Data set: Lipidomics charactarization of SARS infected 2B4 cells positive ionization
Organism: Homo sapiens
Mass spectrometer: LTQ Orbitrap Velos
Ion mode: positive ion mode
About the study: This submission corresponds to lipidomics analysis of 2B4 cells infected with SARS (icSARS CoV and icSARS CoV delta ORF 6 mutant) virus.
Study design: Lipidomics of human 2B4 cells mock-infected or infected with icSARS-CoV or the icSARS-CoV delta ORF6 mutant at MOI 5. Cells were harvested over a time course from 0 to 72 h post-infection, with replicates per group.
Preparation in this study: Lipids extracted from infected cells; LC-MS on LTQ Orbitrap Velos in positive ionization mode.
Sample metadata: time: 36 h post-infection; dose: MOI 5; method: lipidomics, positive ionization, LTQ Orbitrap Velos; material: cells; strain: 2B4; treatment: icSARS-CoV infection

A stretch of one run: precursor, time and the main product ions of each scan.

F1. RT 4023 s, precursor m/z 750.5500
very strong (over 50%) | 364.240; 390.262
strong (20 to 50%) | 387.294; 732.548; 392.265
medium (5 to 20%) | 361.278; 609.553; 359.252; 365.263
weak (up to 5%) | 184.030; 707.607; 626.614; 366.303; 266.306; 733.560; 185.095; 385.245

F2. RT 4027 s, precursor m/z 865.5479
very strong (over 50%) | 491.516; 473.517
medium (5 to 20%) | 609.572; 848.420; 806.760; 583.493; 339.991; 597.524; 585.518; 847.369; 611.481
weak (up to 5%) | 509.183; 734.677; 780.599; 783.733; 463.211; 623.570; 578.731

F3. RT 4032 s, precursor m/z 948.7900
very strong (over 50%) | 603.552
strong (20 to 50%) | 931.789
medium (5 to 20%) | 649.521; 627.563; 647.524; 311.203
weak (up to 5%) | 651.560; 293.164; 623.542; 913.840; 339.265; 604.491; 605.534; 675.639; 341.243; 601.555; 629.579

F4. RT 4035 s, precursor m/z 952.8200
very strong (over 50%) | 935.799
strong (20 to 50%) | 653.572; 652.576; 605.569; 604.559
medium (5 to 20%) | 603.553; 651.564
weak (up to 5%) | 917.839; 936.591; 340.279; 339.230; 313.286; 314.192; 654.559; 602.599; 655.655; 370.328

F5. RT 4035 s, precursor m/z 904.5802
very strong (over 50%) | 184.072; 648.501
strong (20 to 50%) | 600.501; 578.522; 622.482; 647.503; 599.502
medium (5 to 20%) | 621.479; 93.067; 95.086; 106.117; 167.931; 108.099; 607.029; 658.575; 219.800; 178.170; 517.414

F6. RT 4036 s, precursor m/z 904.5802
very strong (over 50%) | 648.523; 622.527
strong (20 to 50%) | 600.588; 647.526; 599.526; 605.593; 621.589; 604.626; 887.864
medium (5 to 20%) | 603.517; 573.542; 530.575; 574.536; 768.707; 650.583; 577.588; 578.604; 548.755

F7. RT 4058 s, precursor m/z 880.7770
very strong (over 50%) | 535.552; 597.526; 598.513; 863.785
strong (20 to 50%) | 625.533; 623.549; 626.551
medium (5 to 20%) | 599.530; 624.526; 609.562; 600.525; 821.723; 575.538; 621.532; 576.538
weak (up to 5%) | 311.217; 604.563; 579.672

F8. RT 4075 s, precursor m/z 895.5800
very strong (over 50%) | 521.590; 519.569; 503.588; 501.573; 520.576
strong (20 to 50%) | 502.658; 878.533
medium (5 to 20%) | 340.015; 612.627; 342.050; 613.650
weak (up to 5%) | 635.637; 341.060; 877.632; 639.584; 810.774; 626.665; 549.636

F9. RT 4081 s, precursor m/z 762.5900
very strong (over 50%) | 184.019
strong (20 to 50%) | 577.543; 185.004
medium (5 to 20%) | 186.013
weak (up to 5%) | 621.643; 378.310; 744.806; 385.324; 506.476; 744.097; 745.573

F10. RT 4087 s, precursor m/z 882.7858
very strong (over 50%) | 184.072
strong (20 to 50%) | 283.017
medium (5 to 20%) | 286.989
weak (up to 5%) | 159.889; 380.407; 346.033; 626.983; 140.879; 161.947; 539.681; 285.168; 223.159; 454.943; 612.557; 276.000

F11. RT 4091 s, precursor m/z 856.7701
very strong (over 50%) | 839.766; 509.503
strong (20 to 50%) | 611.550
medium (5 to 20%) | 597.529; 599.528; 535.532
weak (up to 5%) | 313.294; 840.449; 573.581; 601.630; 184.017; 598.517; 856.759; 769.618; 583.579; 295.204; 585.634; 639.620

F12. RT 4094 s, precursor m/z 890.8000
very strong (over 50%) | 591.555; 590.556; 605.586
strong (20 to 50%) | 873.839; 604.587; 589.580
medium (5 to 20%) | 603.590; 619.590; 577.547; 618.597; 576.537
weak (up to 5%) | 617.581; 592.650; 855.891; 593.590; 575.609; 616.596; 872.920

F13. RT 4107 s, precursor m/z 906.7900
very strong (over 50%) | 906.799
strong (20 to 50%) | 649.530; 650.563
medium (5 to 20%) | 623.573; 607.577; 889.834; 605.543; 574.513; 624.595; 606.661; 600.650
weak (up to 5%) | 622.530; 625.586; 573.584; 621.608; 633.685; 599.713; 604.642

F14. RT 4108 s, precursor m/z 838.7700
very strong (over 50%) | 565.542; 564.545
strong (20 to 50%) | 553.545; 538.526; 539.523; 552.542; 579.557; 551.542; 578.557; 563.559
medium (5 to 20%) | 821.801; 537.525; 653.598; 593.573; 550.538; 592.588; 566.534; 567.555

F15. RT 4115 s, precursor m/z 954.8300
very strong (over 50%) | 937.851
medium (5 to 20%) | 655.589; 606.613; 653.564; 607.609; 654.577; 652.578; 627.580; 605.611; 681.610; 632.663; 919.961; 680.596; 633.621
weak (up to 5%) | 626.636; 578.607; 938.637; 579.636

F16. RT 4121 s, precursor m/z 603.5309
very strong (over 50%) | 265.225; 603.537
strong (20 to 50%) | 321.246; 339.270; 247.203
medium (5 to 20%) | 529.530; 135.049
weak (up to 5%) | 149.056; 547.526; 163.115; 165.097; 151.096; 303.232; 323.275; 511.513; 177.108; 137.108; 191.126

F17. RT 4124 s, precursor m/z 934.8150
very strong (over 50%) | 589.626; 917.865; 674.622; 652.609
strong (20 to 50%) | 651.686; 675.530; 650.610
medium (5 to 20%) | 649.625; 626.562; 283.054; 635.688; 653.593; 629.616; 286.986; 916.766; 648.607; 677.596; 625.655

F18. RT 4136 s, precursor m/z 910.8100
very strong (over 50%) | 283.017
strong (20 to 50%) | 313.251
medium (5 to 20%) | 650.518; 314.254; 628.540; 627.526; 284.022; 580.533; 626.507; 341.307; 184.073; 342.305; 345.954; 123.945; 844.978; 668.548; 244.166; 458.915

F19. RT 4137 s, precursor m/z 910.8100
very strong (over 50%) | 650.577
strong (20 to 50%) | 626.576; 628.602; 627.581; 580.594; 892.811
medium (5 to 20%) | 283.011; 654.593; 649.560; 625.618; 893.875; 579.575; 313.319; 651.598; 653.612; 605.628; 565.713; 314.335

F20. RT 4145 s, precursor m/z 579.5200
very strong (over 50%) | 266.213; 265.221; 239.175; 267.228
strong (20 to 50%) | 240.166; 314.258; 505.601; 247.176
medium (5 to 20%) | 248.217; 322.258; 241.191; 323.250; 135.078; 315.240; 313.254; 249.184; 137.040; 123.026

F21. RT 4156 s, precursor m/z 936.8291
very strong (over 50%) | 919.922
strong (20 to 50%) | 676.615; 589.558; 653.582; 677.703
medium (5 to 20%) | 652.587; 918.833; 637.581; 606.701; 283.089; 591.590; 654.732; 651.610; 663.775; 675.670
weak (up to 5%) | 607.596; 580.565; 629.686

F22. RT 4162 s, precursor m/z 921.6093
very strong (over 50%) | 547.596; 529.588
strong (20 to 50%) | 639.584
medium (5 to 20%) | 904.458; 625.623; 340.039
weak (up to 5%) | 611.570; 653.653; 617.603; 361.381; 530.229; 389.366; 319.372; 403.446; 433.528; 638.584; 431.477; 590.609

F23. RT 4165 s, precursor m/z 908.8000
very strong (over 50%) | 908.807
strong (20 to 50%) | 626.558
medium (5 to 20%) | 649.652; 625.552; 624.545; 652.562; 628.652; 891.796; 648.677; 623.554
weak (up to 5%) | 627.535; 651.607; 563.526; 283.049; 600.547; 604.658; 602.661; 607.758

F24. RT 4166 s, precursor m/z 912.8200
very strong (over 50%) | 895.822; 628.583; 894.813; 652.635; 627.524
strong (20 to 50%) | 283.031; 630.682; 651.583; 656.641
medium (5 to 20%) | 606.577; 565.640; 631.601; 564.674; 629.645; 289.264; 605.632; 563.631; 644.607

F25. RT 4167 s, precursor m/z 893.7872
very strong (over 50%) | 563.570
strong (20 to 50%) | 611.560; 651.562
medium (5 to 20%) | 653.575; 313.221; 875.822; 593.577; 637.590; 594.586; 876.821; 592.553; 579.546
weak (up to 5%) | 369.272; 580.549; 619.594; 620.581; 577.538; 564.500

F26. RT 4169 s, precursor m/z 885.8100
very strong (over 50%) | 868.842
strong (20 to 50%) | 538.563; 537.552
medium (5 to 20%) | 612.558; 564.646; 601.548; 626.598; 625.554; 867.895; 603.566; 611.563; 629.588
weak (up to 5%) | 563.553; 283.088; 628.675; 627.567; 869.689; 579.569

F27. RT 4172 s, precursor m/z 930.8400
very strong (over 50%) | 913.868
strong (20 to 50%) | 629.586; 631.625; 628.593; 630.607
medium (5 to 20%) | 606.623; 607.654; 895.879; 605.626; 657.649; 930.827; 627.541
weak (up to 5%) | 656.645; 578.569; 579.665; 603.667; 912.964; 914.650

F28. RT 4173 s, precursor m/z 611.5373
very strong (over 50%) | 295.232; 369.252; 281.206; 356.057
strong (20 to 50%) | 355.023; 371.298; 225.191; 263.217
medium (5 to 20%) | 357.034; 313.296; 593.497; 351.214; 155.157; 169.130; 213.108; 199.126; 594.382; 215.189

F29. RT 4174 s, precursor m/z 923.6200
very strong (over 50%) | 549.677; 906.717; 578.651; 641.615; 531.678; 577.650; 640.708
strong (20 to 50%) | 547.712; 529.630; 627.708; 548.688; 530.712; 639.628; 593.716; 905.605; 313.290; 663.709; 612.033

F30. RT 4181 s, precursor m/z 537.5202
very strong (over 50%) | 520.119; 281.240
strong (20 to 50%) | 225.204; 521.146; 504.150; 297.313
medium (5 to 20%) | 155.094; 169.123; 141.134; 282.167; 239.280; 308.366; 505.117; 127.082; 183.158; 99.138; 309.327; 113.152

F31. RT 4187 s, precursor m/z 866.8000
very strong (over 50%) | 593.576; 592.590; 579.575; 567.580; 566.570; 578.586
strong (20 to 50%) | 565.557; 849.835; 564.563; 552.568
medium (5 to 20%) | 591.588; 553.544; 577.581; 581.580; 580.559; 607.601; 551.574; 606.609

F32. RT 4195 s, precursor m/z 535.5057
very strong (over 50%) | 519.071; 307.263; 281.142; 289.228
strong (20 to 50%) | 503.073; 225.246; 263.327; 517.435; 135.125; 295.319; 219.133
medium (5 to 20%) | 237.167; 121.097; 155.181; 123.054; 526.802; 255.149; 169.200

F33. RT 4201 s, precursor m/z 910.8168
very strong (over 50%) | 910.826
strong (20 to 50%) | 628.552; 650.549
medium (5 to 20%) | 600.519; 627.575; 654.603; 626.565; 599.525; 653.581; 625.552
weak (up to 5%) | 282.944; 649.552; 893.710; 606.603; 651.503; 605.638; 604.695; 563.573

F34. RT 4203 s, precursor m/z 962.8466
very strong (over 50%) | 945.873; 617.676
strong (20 to 50%) | 679.748; 680.749
medium (5 to 20%) | 651.680; 626.572; 681.644; 625.584; 615.721; 677.647; 663.680; 658.682; 652.623
weak (up to 5%) | 624.774; 739.796; 703.591; 283.166; 678.586

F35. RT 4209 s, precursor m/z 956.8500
very strong (over 50%) | 939.873; 657.622
strong (20 to 50%) | 603.582; 629.597
medium (5 to 20%) | 601.538; 659.626; 631.593; 655.693; 921.877; 654.609; 685.658; 635.603; 575.607; 609.612; 683.729
weak (up to 5%) | 608.609; 634.612; 956.863

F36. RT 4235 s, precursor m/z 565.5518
very strong (over 50%) | 309.297; 281.238; 253.177; 239.177
strong (20 to 50%) | 155.173; 325.319; 225.225; 297.319; 183.144; 291.331; 547.532
medium (5 to 20%) | 548.403; 141.055; 127.161; 263.295; 267.223; 197.209; 211.193

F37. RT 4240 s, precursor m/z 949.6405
very strong (over 50%) | 575.606; 557.620
medium (5 to 20%) | 932.560; 340.032; 667.631
weak (up to 5%) | 653.652; 625.599; 403.470; 604.705; 639.605; 619.781; 363.171; 664.642; 307.352; 321.349; 577.473; 277.314; 475.440

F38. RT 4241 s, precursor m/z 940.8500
very strong (over 50%) | 923.852
medium (5 to 20%) | 922.803; 592.676; 656.745; 593.661; 613.631; 659.663; 684.611; 641.693; 655.747; 658.716
weak (up to 5%) | 591.613; 640.631; 924.702; 628.618; 637.785; 634.609; 700.589

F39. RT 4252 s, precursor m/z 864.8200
very strong (over 50%) | 591.637; 565.548; 577.559; 847.856
strong (20 to 50%) | 563.564; 564.575; 579.627
medium (5 to 20%) | 590.596; 551.686; 605.708; 593.653; 578.590; 846.488
weak (up to 5%) | 537.574; 509.404; 589.698; 728.597; 848.800

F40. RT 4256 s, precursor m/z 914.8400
very strong (over 50%) | 897.869; 896.944
strong (20 to 50%) | 630.749; 654.677
medium (5 to 20%) | 283.060; 567.732; 629.772; 566.608; 565.769; 631.696; 659.672; 632.630; 290.263; 641.701; 607.801; 345.354; 289.292; 640.822

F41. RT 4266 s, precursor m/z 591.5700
very strong (over 50%) | 265.314; 309.293; 253.239; 307.288
strong (20 to 50%) | 335.310; 574.452; 279.230; 323.246; 291.246; 289.252; 251.207; 308.347; 169.130; 321.278; 517.599; 247.284; 137.093; 149.058

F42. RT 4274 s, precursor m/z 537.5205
very strong (over 50%) | 281.223; 520.111
strong (20 to 50%) | 225.187; 297.280; 155.085; 263.244
medium (5 to 20%) | 169.142; 141.089; 239.225; 504.212; 521.232; 127.069; 183.103; 282.089; 113.045; 518.807; 309.296; 123.142

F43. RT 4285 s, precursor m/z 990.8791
very strong (over 50%) | 973.864; 645.744
strong (20 to 50%) | 708.732
medium (5 to 20%) | 709.636; 691.710; 719.733; 623.739; 733.752; 680.707; 637.676; 624.586; 350.423; 654.937; 311.294; 881.339; 854.753; 669.743; 596.634

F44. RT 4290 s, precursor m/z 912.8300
very strong (over 50%) | 628.632; 652.520; 656.599
strong (20 to 50%) | 630.633; 627.561; 655.697; 282.976; 602.520; 629.694; 895.841
medium (5 to 20%) | 600.588; 574.471; 601.605; 651.593; 684.671; 606.655; 653.568; 565.561

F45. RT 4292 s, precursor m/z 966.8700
very strong (over 50%) | 950.013
strong (20 to 50%) | 620.670; 619.835; 621.608; 949.322
medium (5 to 20%) | 682.737; 313.191; 638.911; 635.666; 881.783; 684.702; 683.816; 665.719; 654.538; 636.812; 681.635; 693.854; 637.889

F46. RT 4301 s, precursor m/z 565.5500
very strong (over 50%) | 309.351; 253.301; 281.273
strong (20 to 50%) | 297.317; 547.551; 169.193; 291.277; 548.392
medium (5 to 20%) | 141.066; 225.288; 127.089; 183.216; 239.248; 211.035; 123.000; 509.484; 282.231; 267.262

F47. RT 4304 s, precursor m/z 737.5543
very strong (over 50%) | 263.246; 663.497
strong (20 to 50%) | 719.555; 475.359; 185.027; 720.459; 186.021; 613.683; 183.998; 270.784
medium (5 to 20%) | 677.636; 601.628; 303.282; 625.720; 455.251; 494.595; 305.221; 177.198

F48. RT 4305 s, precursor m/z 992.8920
very strong (over 50%) | 975.850
strong (20 to 50%) | 645.716; 992.902
medium (5 to 20%) | 693.706; 976.652; 647.306; 635.767; 721.760
weak (up to 5%) | 663.711; 898.936; 733.705; 709.678; 643.706; 624.477; 856.631; 974.807; 647.943; 639.357

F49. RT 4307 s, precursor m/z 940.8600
very strong (over 50%) | 923.862
strong (20 to 50%) | 594.556
medium (5 to 20%) | 595.716; 641.632; 591.703; 922.597; 653.531; 855.818; 655.697; 593.729; 680.692; 654.615; 283.072; 804.628; 639.690
weak (up to 5%) | 667.561; 658.626; 603.850

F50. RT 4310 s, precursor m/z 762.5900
very strong (over 50%) | 184.021
strong (20 to 50%) | 184.985; 577.526
medium (5 to 20%) | 186.047
weak (up to 5%) | 378.364; 744.595; 621.566; 745.779; 385.326; 506.333; 727.721

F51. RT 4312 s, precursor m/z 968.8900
very strong (over 50%) | 951.902
strong (20 to 50%) | 950.995
medium (5 to 20%) | 687.653; 620.755; 628.641; 621.690; 684.737; 685.672; 667.862; 883.843; 908.485; 619.615; 640.629; 641.622
weak (up to 5%) | 600.584; 713.752; 627.557; 683.793

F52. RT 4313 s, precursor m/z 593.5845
very strong (over 50%) | 585.126; 593.576
strong (20 to 50%) | 309.369; 253.173; 325.396; 281.276; 575.451; 169.163; 291.330; 267.296; 197.200
medium (5 to 20%) | 337.398; 155.176; 576.329; 327.405; 141.075; 207.078; 310.284

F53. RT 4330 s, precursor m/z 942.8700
very strong (over 50%) | 925.939
strong (20 to 50%) | 925.066
medium (5 to 20%) | 687.457; 593.751; 595.719; 594.692; 643.700; 659.653; 615.796; 657.804; 605.617; 607.559; 668.766
weak (up to 5%) | 857.524; 883.784; 591.682; 641.594; 645.516

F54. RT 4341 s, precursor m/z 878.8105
very strong (over 50%) | 577.537; 579.558; 605.578
medium (5 to 20%) | 578.521; 861.808; 551.527; 604.559
weak (up to 5%) | 606.678; 607.579; 580.434; 549.540; 591.668; 633.707; 603.554

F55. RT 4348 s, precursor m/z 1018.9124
very strong (over 50%) | 673.699; 1001.943
medium (5 to 20%) | 719.678; 735.766; 933.657; 651.641; 624.587; 649.589
weak (up to 5%) | 1000.970; 736.718; 652.634; 1010.873; 671.943; 899.296; 627.707; 1002.788; 715.651; 674.603

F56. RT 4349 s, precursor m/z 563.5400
very strong (over 50%) | 307.285; 289.276
strong (20 to 50%) | 281.268
medium (5 to 20%) | 297.198; 225.153; 135.044; 177.097; 149.053; 263.265; 323.336; 163.103; 121.041; 205.245; 123.146; 169.189; 151.055; 155.085; 219.213

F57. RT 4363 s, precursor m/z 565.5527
very strong (over 50%) | 309.296
strong (20 to 50%) | 253.254; 281.300; 291.337; 169.186; 297.251; 183.167
medium (5 to 20%) | 197.227; 141.118; 155.083; 239.227; 547.593; 548.392; 127.106; 257.261; 225.233; 211.238; 123.163

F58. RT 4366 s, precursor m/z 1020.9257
very strong (over 50%) | 1004.002
strong (20 to 50%) | 673.763
medium (5 to 20%) | 663.655; 721.656; 1003.116; 985.924
weak (up to 5%) | 674.801; 651.591; 935.704; 792.056; 719.911; 1002.294; 652.790; 977.561; 690.730; 671.698; 936.965; 693.738

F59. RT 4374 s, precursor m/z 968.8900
very strong (over 50%) | 951.946
strong (20 to 50%) | 622.691; 950.816; 623.651
medium (5 to 20%) | 883.843; 647.671; 684.657; 669.655; 640.387; 619.720; 932.878; 695.837; 641.210; 313.271; 621.563; 654.690; 629.613; 624.337

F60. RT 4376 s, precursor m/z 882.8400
very strong (over 50%) | 581.590; 580.589
strong (20 to 50%) | 609.617; 608.620; 579.598
medium (5 to 20%) | 607.622; 552.561; 553.543
weak (up to 5%) | 551.676; 882.839; 582.569
